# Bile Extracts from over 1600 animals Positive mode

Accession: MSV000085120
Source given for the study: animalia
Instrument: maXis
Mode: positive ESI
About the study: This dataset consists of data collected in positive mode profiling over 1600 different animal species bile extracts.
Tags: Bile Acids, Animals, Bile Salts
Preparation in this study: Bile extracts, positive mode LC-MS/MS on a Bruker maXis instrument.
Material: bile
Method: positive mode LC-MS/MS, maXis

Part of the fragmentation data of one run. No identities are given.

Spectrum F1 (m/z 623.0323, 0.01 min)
ion at 331.9514, 13.1 | ion at 393.9711, 24.2 | ion at 413.9747, 14.8 | ion at 415.9722, 15.9 | ion at 455.9850, 21.5 | ion at 475.9946, 24.2 | ion at 477.9904, 40.0 | ion at 540.0060, 100.0 | ion at 558.0166, 37.9 | ion at 623.0318, 90.0

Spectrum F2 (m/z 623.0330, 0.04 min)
ion at 393.9698, 23.0 | ion at 413.9750, 13.3 | ion at 415.9738, 13.1 | ion at 455.9854, 17.7 | ion at 475.9922, 23.4 | ion at 477.9897, 36.1 | ion at 540.0057, 100.0 | ion at 541.0107, 12.8 | ion at 558.0183, 36.0 | ion at 623.0325, 85.6

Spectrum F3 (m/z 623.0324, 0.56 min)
ion at 393.9688, 21.5 | ion at 413.9774, 13.8 | ion at 415.9732, 13.6 | ion at 455.9868, 20.3 | ion at 475.9947, 22.4 | ion at 477.9888, 38.5 | ion at 540.0067, 100.0 | ion at 541.0104, 13.2 | ion at 558.0157, 35.5 | ion at 623.0326, 92.7

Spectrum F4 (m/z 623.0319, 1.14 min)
ion at 331.9529, 13.6 | ion at 393.9702, 25.6 | ion at 413.9752, 13.1 | ion at 415.9715, 13.8 | ion at 455.9882, 19.6 | ion at 475.9929, 24.3 | ion at 477.9890, 42.3 | ion at 540.0059, 100.0 | ion at 558.0165, 32.2 | ion at 623.0314, 84.6

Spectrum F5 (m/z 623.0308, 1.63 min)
ion at 331.9527, 13.7 | ion at 393.9690, 25.2 | ion at 413.9762, 12.9 | ion at 415.9711, 16.7 | ion at 455.9876, 19.5 | ion at 475.9932, 26.9 | ion at 477.9891, 39.3 | ion at 540.0062, 100.0 | ion at 558.0153, 34.6 | ion at 623.0320, 90.2

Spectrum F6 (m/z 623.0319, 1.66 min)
ion at 393.9713, 21.1 | ion at 413.9771, 13.9 | ion at 415.9702, 15.0 | ion at 455.9852, 18.9 | ion at 475.9936, 21.1 | ion at 477.9901, 37.8 | ion at 540.0051, 100.0 | ion at 541.0124, 13.8 | ion at 558.0167, 32.6 | ion at 623.0322, 91.3

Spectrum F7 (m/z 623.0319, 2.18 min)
ion at 331.9532, 13.5 | ion at 393.9703, 25.6 | ion at 413.9756, 16.9 | ion at 415.9766, 15.1 | ion at 455.9872, 21.4 | ion at 475.9935, 29.6 | ion at 477.9887, 42.6 | ion at 540.0060, 100.0 | ion at 558.0167, 33.5 | ion at 623.0316, 86.8

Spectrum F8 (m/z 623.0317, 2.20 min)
ion at 331.9526, 15.2 | ion at 393.9687, 25.8 | ion at 413.9752, 15.1 | ion at 415.9729, 17.4 | ion at 455.9876, 23.0 | ion at 475.9944, 28.4 | ion at 477.9894, 41.1 | ion at 540.0070, 100.0 | ion at 558.0165, 35.2 | ion at 623.0317, 88.4

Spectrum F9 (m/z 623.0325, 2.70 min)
ion at 393.9707, 26.4 | ion at 413.9775, 13.6 | ion at 415.9701, 13.3 | ion at 455.9870, 18.8 | ion at 475.9913, 23.7 | ion at 477.9895, 38.4 | ion at 540.0063, 100.0 | ion at 541.0096, 12.8 | ion at 558.0169, 32.1 | ion at 623.0323, 84.0

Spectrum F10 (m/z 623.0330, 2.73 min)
ion at 393.9701, 25.0 | ion at 413.9770, 14.7 | ion at 415.9695, 14.7 | ion at 455.9874, 21.2 | ion at 475.9939, 25.2 | ion at 477.9890, 41.0 | ion at 540.0063, 100.0 | ion at 541.0058, 13.3 | ion at 558.0206, 36.6 | ion at 623.0324, 90.9

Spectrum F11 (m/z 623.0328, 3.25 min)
ion at 393.9693, 23.3 | ion at 413.9763, 13.1 | ion at 415.9728, 11.6 | ion at 455.9879, 18.6 | ion at 475.9927, 23.4 | ion at 477.9899, 42.5 | ion at 540.0059, 100.0 | ion at 541.0062, 11.2 | ion at 558.0174, 32.0 | ion at 623.0326, 86.9

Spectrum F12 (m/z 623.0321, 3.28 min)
ion at 331.9523, 13.2 | ion at 393.9696, 24.6 | ion at 413.9769, 14.2 | ion at 415.9732, 15.3 | ion at 455.9874, 18.9 | ion at 475.9954, 22.1 | ion at 477.9890, 39.4 | ion at 540.0059, 100.0 | ion at 558.0171, 30.0 | ion at 623.0322, 88.3

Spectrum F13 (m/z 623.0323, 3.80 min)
ion at 331.9513, 12.5 | ion at 393.9684, 26.3 | ion at 413.9780, 12.6 | ion at 415.9723, 15.3 | ion at 455.9862, 19.2 | ion at 475.9915, 22.3 | ion at 477.9899, 43.2 | ion at 540.0063, 100.0 | ion at 558.0154, 33.9 | ion at 623.0323, 84.6

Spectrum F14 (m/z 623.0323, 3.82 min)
ion at 331.9516, 13.0 | ion at 393.9695, 26.7 | ion at 413.9760, 14.6 | ion at 415.9717, 16.2 | ion at 455.9851, 24.0 | ion at 475.9933, 22.5 | ion at 477.9900, 42.7 | ion at 540.0056, 100.0 | ion at 558.0157, 36.0 | ion at 623.0328, 99.8

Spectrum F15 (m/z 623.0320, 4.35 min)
ion at 331.9553, 10.9 | ion at 393.9684, 24.5 | ion at 413.9801, 17.0 | ion at 415.9723, 15.3 | ion at 455.9867, 22.7 | ion at 475.9939, 25.9 | ion at 477.9891, 40.9 | ion at 540.0054, 100.0 | ion at 558.0182, 33.6 | ion at 623.0314, 93.2

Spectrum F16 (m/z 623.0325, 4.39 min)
ion at 331.9541, 13.2 | ion at 393.9692, 20.8 | ion at 413.9760, 13.3 | ion at 415.9692, 16.5 | ion at 455.9883, 19.5 | ion at 475.9963, 19.9 | ion at 477.9882, 38.9 | ion at 540.0056, 100.0 | ion at 558.0173, 31.9 | ion at 623.0309, 90.3

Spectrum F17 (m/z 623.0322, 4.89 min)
ion at 393.9692, 24.8 | ion at 413.9793, 15.7 | ion at 415.9722, 18.6 | ion at 455.9866, 18.2 | ion at 475.9935, 33.4 | ion at 477.9907, 46.1 | ion at 540.0057, 100.0 | ion at 541.0063, 14.7 | ion at 558.0167, 38.9 | ion at 623.0314, 85.0

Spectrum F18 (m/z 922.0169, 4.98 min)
ion at 135.1017, 1.3 | ion at 175.9747, 1.7 | ion at 241.0767, 1.7 | ion at 528.0446, 1.6 | ion at 608.8643, 1.5 | ion at 657.9689, 1.6 | ion at 678.9766, 1.3 | ion at 789.9870, 4.2 | ion at 908.7889, 1.5 | ion at 922.0176, 100.0

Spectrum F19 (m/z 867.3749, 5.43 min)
ion at 107.9648, 4.9 | ion at 241.0551, 4.3 | ion at 326.9146, 4.4 | ion at 437.2014, 5.9 | ion at 453.0635, 5.8 | ion at 453.1684, 100.0 | ion at 454.0943, 4.4 | ion at 454.1686, 25.6 | ion at 455.1630, 15.9 | ion at 644.0116, 7.0

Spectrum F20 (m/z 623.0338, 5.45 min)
ion at 331.9531, 14.0 | ion at 393.9658, 18.2 | ion at 413.9741, 16.5 | ion at 415.9718, 17.6 | ion at 455.9868, 21.9 | ion at 475.9952, 25.8 | ion at 477.9890, 45.9 | ion at 540.0043, 100.0 | ion at 558.0165, 30.6 | ion at 623.0330, 95.0

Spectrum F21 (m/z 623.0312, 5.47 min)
ion at 331.9553, 13.2 | ion at 393.9688, 21.4 | ion at 413.9785, 17.2 | ion at 415.9733, 13.4 | ion at 455.9873, 16.8 | ion at 475.9960, 21.0 | ion at 477.9873, 31.7 | ion at 540.0063, 100.0 | ion at 558.0197, 28.7 | ion at 623.0321, 86.6

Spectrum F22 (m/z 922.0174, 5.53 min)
ion at 190.9653, 2.2 | ion at 302.1494, 2.1 | ion at 344.8305, 2.3 | ion at 789.9025, 3.4 | ion at 789.9869, 2.6 | ion at 908.9310, 2.2 | ion at 919.5621, 2.1 | ion at 922.0112, 100.0

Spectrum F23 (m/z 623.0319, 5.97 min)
ion at 331.9547, 14.5 | ion at 393.9706, 28.0 | ion at 413.9779, 16.0 | ion at 455.9873, 21.0 | ion at 475.9914, 21.1 | ion at 477.9900, 42.6 | ion at 540.0062, 100.0 | ion at 541.0093, 14.2 | ion at 558.0153, 35.9 | ion at 623.0307, 84.1

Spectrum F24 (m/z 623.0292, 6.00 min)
ion at 331.9559, 15.1 | ion at 393.9683, 25.7 | ion at 413.9780, 13.7 | ion at 415.9694, 18.3 | ion at 455.9848, 19.3 | ion at 475.9972, 25.4 | ion at 477.9874, 37.2 | ion at 540.0065, 100.0 | ion at 558.0131, 31.3 | ion at 623.0302, 85.5

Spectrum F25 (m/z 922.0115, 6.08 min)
ion at 126.0183, 3.5 | ion at 263.2004, 4.4 | ion at 301.1394, 7.4 | ion at 341.2020, 3.2 | ion at 449.2643, 3.5 | ion at 789.9433, 3.8 | ion at 922.0172, 100.0

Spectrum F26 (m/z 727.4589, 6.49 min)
ion at 184.0583, 5.6 | ion at 184.0707, 7.7 | ion at 240.9232, 4.5 | ion at 644.6494, 4.3 | ion at 727.4578, 100.0

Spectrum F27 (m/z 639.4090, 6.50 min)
ion at 184.0735, 2.4 | ion at 216.9176, 3.6 | ion at 232.0968, 2.3 | ion at 264.2686, 2.8 | ion at 289.1281, 2.8 | ion at 301.1331, 2.5 | ion at 308.7660, 2.4 | ion at 357.1584, 3.7 | ion at 454.2845, 3.2 | ion at 639.4072, 100.0

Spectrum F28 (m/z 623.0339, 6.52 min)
ion at 393.9673, 20.5 | ion at 413.9734, 15.1 | ion at 415.9773, 15.2 | ion at 455.9841, 24.4 | ion at 475.9923, 20.7 | ion at 477.9801, 36.9 | ion at 540.0048, 100.0 | ion at 541.0128, 15.4 | ion at 558.0151, 44.4 | ion at 623.0290, 98.8

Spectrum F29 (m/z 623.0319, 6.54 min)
ion at 331.9482, 13.6 | ion at 393.9703, 27.8 | ion at 413.9782, 19.3 | ion at 415.9716, 18.2 | ion at 455.9928, 23.7 | ion at 475.9980, 27.2 | ion at 477.9882, 37.8 | ion at 540.0043, 94.9 | ion at 558.0152, 35.4 | ion at 623.0309, 100.0

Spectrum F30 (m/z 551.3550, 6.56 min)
ion at 124.9360, 5.9 | ion at 172.0327, 6.1 | ion at 184.0772, 6.3 | ion at 195.0022, 7.6 | ion at 207.9992, 7.1 | ion at 268.0034, 5.6 | ion at 271.1559, 5.6 | ion at 290.8941, 6.7 | ion at 333.2046, 5.3 | ion at 551.3546, 100.0

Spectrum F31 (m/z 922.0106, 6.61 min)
ion at 132.9854, 5.3 | ion at 134.9958, 4.2 | ion at 206.8943, 4.1 | ion at 301.1376, 62.5 | ion at 302.1440, 12.2 | ion at 644.0278, 4.4 | ion at 922.0078, 100.0

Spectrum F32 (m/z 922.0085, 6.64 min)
ion at 226.9493, 6.2 | ion at 270.7917, 3.8 | ion at 301.0729, 4.0 | ion at 301.1414, 38.2 | ion at 302.1338, 4.9 | ion at 303.1840, 4.9 | ion at 336.8595, 3.9 | ion at 644.0074, 7.7 | ion at 804.5370, 4.8 | ion at 922.0118, 100.0

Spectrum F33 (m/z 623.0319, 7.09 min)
ion at 331.9534, 16.1 | ion at 351.9603, 15.1 | ion at 393.9658, 29.7 | ion at 413.9779, 21.4 | ion at 455.9811, 22.6 | ion at 475.9978, 24.7 | ion at 477.9870, 39.4 | ion at 540.0067, 100.0 | ion at 558.0144, 36.1 | ion at 623.0310, 83.1

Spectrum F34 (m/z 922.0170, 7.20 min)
ion at 176.0602, 4.8 | ion at 301.1082, 6.6 | ion at 301.1337, 16.1 | ion at 304.2806, 4.8 | ion at 465.2318, 5.2 | ion at 644.0156, 23.9 | ion at 645.0294, 7.1 | ion at 677.9843, 4.7 | ion at 790.0005, 8.5 | ion at 922.0161, 100.0

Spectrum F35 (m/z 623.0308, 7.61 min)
ion at 393.9711, 30.3 | ion at 413.9725, 13.2 | ion at 415.9676, 15.4 | ion at 455.9909, 18.6 | ion at 475.9908, 25.9 | ion at 477.9897, 35.3 | ion at 540.0071, 100.0 | ion at 541.0048, 16.4 | ion at 558.0224, 31.2 | ion at 623.0311, 72.6

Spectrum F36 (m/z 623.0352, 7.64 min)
ion at 331.9526, 19.2 | ion at 393.9691, 22.6 | ion at 415.9724, 12.7 | ion at 455.9863, 26.7 | ion at 475.9848, 21.5 | ion at 477.9907, 41.1 | ion at 540.0049, 100.0 | ion at 541.0170, 12.9 | ion at 558.0176, 29.4 | ion at 623.0291, 82.9

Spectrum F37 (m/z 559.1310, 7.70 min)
ion at 158.9602, 9.6 | ion at 216.9314, 4.9 | ion at 225.0467, 7.3 | ion at 226.9517, 5.1 | ion at 229.0694, 5.3 | ion at 559.1277, 100.0

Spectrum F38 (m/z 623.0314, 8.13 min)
ion at 393.9633, 21.4 | ion at 413.9684, 20.3 | ion at 415.9781, 17.7 | ion at 455.9787, 24.0 | ion at 475.9924, 22.2 | ion at 477.9910, 38.5 | ion at 540.0070, 100.0 | ion at 541.0110, 13.1 | ion at 558.0027, 25.1 | ion at 623.0297, 79.2

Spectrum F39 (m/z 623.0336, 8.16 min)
ion at 331.9545, 16.3 | ion at 393.9672, 23.2 | ion at 413.9799, 16.4 | ion at 455.9906, 25.3 | ion at 475.9934, 29.4 | ion at 477.9862, 36.8 | ion at 540.0070, 100.0 | ion at 540.9991, 15.8 | ion at 558.0097, 24.8 | ion at 623.0361, 96.7

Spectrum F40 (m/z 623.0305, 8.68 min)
ion at 393.9443, 19.3 | ion at 393.9727, 16.9 | ion at 413.9762, 20.4 | ion at 415.9716, 15.0 | ion at 455.9914, 23.8 | ion at 475.9886, 24.6 | ion at 477.9892, 56.6 | ion at 540.0051, 92.1 | ion at 558.0175, 39.2 | ion at 623.0269, 100.0

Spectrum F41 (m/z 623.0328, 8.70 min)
ion at 226.9547, 19.8 | ion at 393.9697, 18.8 | ion at 413.9823, 19.3 | ion at 415.9737, 19.7 | ion at 455.9857, 23.7 | ion at 475.9875, 32.0 | ion at 477.9785, 40.0 | ion at 540.0010, 86.7 | ion at 558.0110, 29.8 | ion at 623.0394, 100.0

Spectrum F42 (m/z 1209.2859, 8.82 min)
ion at 184.0746, 100.0 | ion at 216.9246, 24.2 | ion at 226.9500, 18.8 | ion at 449.3503, 18.7 | ion at 551.4974, 16.5 | ion at 697.4910, 21.7 | ion at 756.5557, 44.9 | ion at 757.4884, 15.2 | ion at 757.5430, 35.9 | ion at 758.5559, 15.2

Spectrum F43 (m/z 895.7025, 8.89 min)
ion at 216.9212, 31.2 | ion at 218.9146, 12.9 | ion at 226.9553, 41.2 | ion at 352.8908, 14.2 | ion at 449.3578, 100.0 | ion at 450.3679, 24.6 | ion at 469.3313, 44.7 | ion at 470.2933, 14.7 | ion at 470.3258, 16.9 | ion at 482.8998, 11.3

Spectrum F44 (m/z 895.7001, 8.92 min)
ion at 158.9695, 9.0 | ion at 206.8916, 11.7 | ion at 216.9228, 22.5 | ion at 226.9525, 32.6 | ion at 329.1642, 16.8 | ion at 420.8743, 9.9 | ion at 449.3598, 100.0 | ion at 450.3610, 31.1 | ion at 469.3248, 78.2 | ion at 470.3175, 24.2

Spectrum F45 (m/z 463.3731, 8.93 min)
ion at 200.9560, 5.4 | ion at 312.0789, 6.0 | ion at 461.3659, 6.9 | ion at 463.3765, 100.0

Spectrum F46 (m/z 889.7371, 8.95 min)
ion at 158.9660, 13.0 | ion at 216.9131, 11.3 | ion at 226.9545, 22.9 | ion at 362.9273, 11.1 | ion at 412.8527, 12.6 | ion at 447.3219, 18.4 | ion at 449.3564, 83.4 | ion at 450.3374, 11.6 | ion at 463.3742, 100.0 | ion at 464.3774, 25.8

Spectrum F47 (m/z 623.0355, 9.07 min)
ion at 158.9655, 25.6 | ion at 216.9227, 49.0 | ion at 226.9538, 38.0 | ion at 393.9713, 26.5 | ion at 413.9696, 16.8 | ion at 455.9855, 17.5 | ion at 477.9907, 31.2 | ion at 540.0063, 100.0 | ion at 558.0200, 24.6 | ion at 623.0334, 79.4

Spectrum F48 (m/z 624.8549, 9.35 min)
ion at 158.9629, 14.7 | ion at 200.9482, 4.6 | ion at 216.9175, 16.8 | ion at 226.9503, 21.4 | ion at 455.9797, 7.3 | ion at 477.9772, 5.8 | ion at 539.9902, 12.9 | ion at 558.0070, 7.1 | ion at 622.0297, 100.0 | ion at 623.0381, 19.7

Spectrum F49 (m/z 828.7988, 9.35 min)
ion at 158.9668, 20.2 | ion at 216.9223, 57.2 | ion at 218.9201, 24.9 | ion at 226.9523, 100.0 | ion at 227.9525, 10.8 | ion at 352.8635, 16.9 | ion at 352.9035, 18.7 | ion at 354.8825, 11.7 | ion at 362.9345, 12.3 | ion at 420.8835, 15.5

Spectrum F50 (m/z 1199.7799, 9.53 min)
ion at 226.9516, 2.8 | ion at 241.0809, 1.7 | ion at 299.0668, 1.2 | ion at 355.0649, 2.5 | ion at 520.8311, 1.5 | ion at 625.8668, 1.6 | ion at 722.7296, 1.2 | ion at 1197.6511, 1.9 | ion at 1197.7645, 6.2 | ion at 1199.7761, 100.0

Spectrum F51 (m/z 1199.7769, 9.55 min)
ion at 158.9632, 4.1 | ion at 200.9505, 2.8 | ion at 216.9221, 4.3 | ion at 218.9119, 2.5 | ion at 226.9194, 2.8 | ion at 226.9479, 10.7 | ion at 376.9617, 2.7 | ion at 430.9108, 3.0 | ion at 1197.7626, 4.5 | ion at 1199.7838, 100.0

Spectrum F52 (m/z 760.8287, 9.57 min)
ion at 158.9639, 19.0 | ion at 184.0722, 23.4 | ion at 206.8853, 8.7 | ion at 216.9213, 57.9 | ion at 218.9178, 30.4 | ion at 226.9515, 100.0 | ion at 227.9491, 9.8 | ion at 243.9365, 11.3 | ion at 352.8873, 16.9 | ion at 362.9150, 11.4

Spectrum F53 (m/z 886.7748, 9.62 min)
ion at 158.9647, 24.2 | ion at 216.9219, 45.8 | ion at 218.9159, 17.6 | ion at 226.9499, 100.0 | ion at 227.9556, 16.2 | ion at 270.9749, 13.5 | ion at 352.8991, 13.1 | ion at 410.8546, 16.9 | ion at 420.8847, 24.8 | ion at 478.8508, 11.7

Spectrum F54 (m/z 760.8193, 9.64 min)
ion at 158.9606, 12.2 | ion at 184.0746, 23.0 | ion at 200.9463, 9.9 | ion at 216.9209, 100.0 | ion at 218.9224, 19.2 | ion at 226.9499, 90.3 | ion at 294.9234, 7.7 | ion at 352.8948, 10.4 | ion at 362.9305, 8.8 | ion at 420.8879, 10.7

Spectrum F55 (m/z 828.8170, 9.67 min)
ion at 158.9607, 16.9 | ion at 200.9469, 9.8 | ion at 216.9201, 46.7 | ion at 218.9138, 19.3 | ion at 226.9519, 100.0 | ion at 352.8983, 26.0 | ion at 362.9238, 12.4 | ion at 420.8818, 13.8 | ion at 422.8787, 10.5 | ion at 430.9019, 9.9

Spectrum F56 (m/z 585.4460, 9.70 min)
ion at 158.9647, 8.0 | ion at 175.0259, 8.8 | ion at 176.0650, 15.1 | ion at 200.9582, 15.8 | ion at 218.9256, 6.3 | ion at 226.9525, 10.1 | ion at 529.3858, 7.9 | ion at 583.4169, 6.4 | ion at 583.4736, 6.6 | ion at 585.4407, 100.0

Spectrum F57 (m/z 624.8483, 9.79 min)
ion at 158.9608, 23.3 | ion at 216.9225, 34.7 | ion at 218.9194, 19.2 | ion at 226.9497, 55.1 | ion at 477.9933, 11.0 | ion at 539.9992, 20.0 | ion at 558.0223, 8.1 | ion at 621.8911, 8.4 | ion at 622.0298, 100.0 | ion at 623.0380, 19.6

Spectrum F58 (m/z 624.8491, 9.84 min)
ion at 158.9636, 32.7 | ion at 216.9209, 51.9 | ion at 218.9199, 11.2 | ion at 226.9510, 70.5 | ion at 393.9763, 5.9 | ion at 413.9760, 5.9 | ion at 540.0132, 16.1 | ion at 558.0300, 6.8 | ion at 622.0290, 100.0 | ion at 623.0307, 15.3

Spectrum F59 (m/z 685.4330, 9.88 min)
ion at 685.4327, 100.0

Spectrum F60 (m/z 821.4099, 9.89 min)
ion at 157.0839, 5.8 | ion at 158.0958, 6.4 | ion at 158.9623, 3.8 | ion at 216.9223, 11.6 | ion at 218.9125, 6.8 | ion at 226.9501, 14.8 | ion at 410.8620, 5.1 | ion at 685.4343, 100.0 | ion at 686.4280, 53.4 | ion at 687.4430, 12.9
